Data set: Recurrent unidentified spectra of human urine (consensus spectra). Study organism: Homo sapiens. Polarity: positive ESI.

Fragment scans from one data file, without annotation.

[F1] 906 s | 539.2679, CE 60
m/z: 539.267 481.262 437.235 405.046 308.360 142.018
Rel. Int.: 3 100 3 2 2 2

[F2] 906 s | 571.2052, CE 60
m/z: 425.147 381.121 337.094 307.083 293.069 263.058 249.042 231.031 222.018 219.031 205.016 204.008 203.000 193.939 193.016 192.008 179.000 160.990 158.974 134.974 132.958 116.964
Rel. Int.: 9 17 22 5 39 9 62 7 12 7 100 7 11 6 9 11 52 23 6 19 12 28

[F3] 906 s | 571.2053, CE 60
m/z: 425.146 381.121 351.110 337.094 293.068 275.057 249.042 248.035 222.018 219.031 205.016 204.008 203.000 192.008 179.000 176.984 160.990 148.990 134.974 132.958 130.979 116.964
Rel. Int.: 9 20 6 19 42 12 80 9 16 8 100 8 8 6 54 7 26 10 15 14 6 37

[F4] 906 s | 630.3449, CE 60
m/z: 178.227 114.066
Rel. Int.: 3 100

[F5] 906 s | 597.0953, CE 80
m/z: 253.074 251.059 239.059 237.044 235.064 233.048 227.059 225.043 221.048 219.033 217.053 215.038 209.048 207.033 203.038 201.043 201.022 187.028 183.033 169.017 165.022 56.965
Rel. Int.: 8 22 27 26 41 54 8 13 100 59 16 16 12 29 33 25 13 13 44 25 11 20

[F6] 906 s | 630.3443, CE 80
m/z: 143.081 114.066
Rel. Int.: 3 100

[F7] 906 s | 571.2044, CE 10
m/z: 571.205 465.119 423.058 323.139 194.786 192.878 178.227 171.987 146.019 124.964 120.079 88.889 78.111 60.028 59.072 52.048
Rel. Int.: 100 2 2 1 2 1 3 1 2 1 2 2 2 2 2 2

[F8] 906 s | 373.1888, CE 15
m/z: 332.957 331.959 313.180 312.678 290.178 281.163 122.027 115.069 114.066
Rel. Int.: 2 2 18 53 2 6 6 3 100

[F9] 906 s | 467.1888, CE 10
m/z: 467.189
Rel. Int.: 100

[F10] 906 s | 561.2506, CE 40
m/z: 561.249 538.209 504.525 427.082 270.295 252.019 225.065 207.213 196.142 96.058
Rel. Int.: 100 4 4 5 3 4 4 5 4 4

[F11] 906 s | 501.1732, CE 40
m/z: 487.820 473.818 442.863 440.236 372.158 357.024 325.141 270.241 199.021 196.003 193.051 170.155 164.070 122.872 115.902 79.932 72.904
Rel. Int.: 6 7 6 7 6 7 100 6 12 6 8 7 18 5 7 4 6

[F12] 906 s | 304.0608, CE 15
m/z: 304.061 299.092 286.111 285.056 281.082 281.034 280.050 278.082 263.071 263.045 262.039 261.055 260.071 244.029 236.059 218.049 191.014 131.049
Rel. Int.: 56 4 3 3 24 2 72 10 6 3 100 3 10 15 6 3 3 5

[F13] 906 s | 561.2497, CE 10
m/z: 561.250
Rel. Int.: 100

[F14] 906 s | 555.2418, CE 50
m/z: 453.201 409.174 321.122 303.112 291.112 277.096 265.096 251.080 247.085 233.070 225.065 221.070 207.054 204.055 195.054 189.044 181.039 177.044 163.028 151.028 137.012 119.002
Rel. Int.: 7 7 11 8 8 59 13 98 7 50 7 17 100 6 11 8 28 11 40 6 7 7

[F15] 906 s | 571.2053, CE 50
m/z: 513.200 469.173 425.147 395.136 381.121 351.110 337.094 319.083 307.083 293.068 275.058 263.057 249.042 248.034 231.031 222.018 219.032 205.016 193.016 179.000 160.990 116.964
Rel. Int.: 8 19 35 10 47 8 34 8 8 60 19 16 100 12 10 12 16 85 13 34 14 16

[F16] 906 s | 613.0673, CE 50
m/z: 357.078 339.067 337.052 327.067 321.057 309.056 249.020 231.010 215.015 211.064 178.215
Rel. Int.: 2 100 2 2 26 11 3 10 3 2 3

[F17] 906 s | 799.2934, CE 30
m/z: 611.950 437.132 429.217 419.123 411.206 401.112 366.118 359.101 343.108 341.091 335.983 331.107 321.103 315.112 313.096 303.111 297.103 285.101 261.101 243.091 225.081 195.223
Rel. Int.: 6 8 11 100 89 93 7 54 8 87 6 33 8 10 76 9 14 32 31 63 15 6

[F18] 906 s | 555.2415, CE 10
m/z: 555.241
Rel. Int.: 100

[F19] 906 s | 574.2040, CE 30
m/z: 574.204 530.214 516.198 497.389 472.171 461.057 394.040 340.093 338.318 310.046 309.907 296.066 266.107 252.040 219.140 216.976 182.050 152.027 141.055 121.025
Rel. Int.: 100 9 20 4 6 4 3 5 4 4 5 8 51 10 4 4 4 3 2 4

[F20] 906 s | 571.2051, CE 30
m/z: 571.204 514.153 513.199 513.102 474.102 469.173 395.096 381.121 337.093 316.109 307.046 293.068 251.736 249.213 249.042 248.034 221.101 205.067 203.851 120.087 96.096 84.003
Rel. Int.: 100 4 25 4 3 6 7 6 9 3 5 8 3 4 5 4 3 4 3 3 2 4

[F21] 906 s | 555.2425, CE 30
m/z: 555.241 429.920 399.250 392.776 374.857 332.203 314.370 306.807 298.282 284.685 264.012 237.782 203.029 179.087 178.225 178.104 138.057 124.955 107.119 105.089 57.076 54.932
Rel. Int.: 100 3 2 3 2 3 4 2 3 3 3 3 3 2 5 3 3 3 2 3 2 2

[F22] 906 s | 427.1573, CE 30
m/z: 363.006 344.995 283.049 283.011 265.039 252.129 251.162 251.125
Rel. Int.: 6 15 3 6 5 9 3 100

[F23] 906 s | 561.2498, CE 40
m/z: 561.250 459.217 309.129 283.113 265.102 239.087 195.060
Rel. Int.: 100 1 1 1 1 2 1

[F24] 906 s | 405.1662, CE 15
m/z: 405.166 229.134 229.084
Rel. Int.: 100 42 2

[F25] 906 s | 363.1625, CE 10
m/z: 363.216 363.162 363.108
Rel. Int.: 1 100 3

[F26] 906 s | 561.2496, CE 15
m/z: 561.250
Rel. Int.: 100

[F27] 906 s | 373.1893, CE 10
m/z: 373.188 313.181 312.679 122.027 115.070 114.066
Rel. Int.: 7 19 57 9 3 100

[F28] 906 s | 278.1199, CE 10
m/z: 278.120 256.107 255.054 249.117 247.102 237.043 234.094 227.104 225.089 205.091 198.058 183.078
Rel. Int.: 100 1 3 1 1 1 1 2 1 1 1 1

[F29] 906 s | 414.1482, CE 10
m/z: 414.148 366.181
Rel. Int.: 100 1

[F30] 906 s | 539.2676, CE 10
m/z: 539.268
Rel. Int.: 100
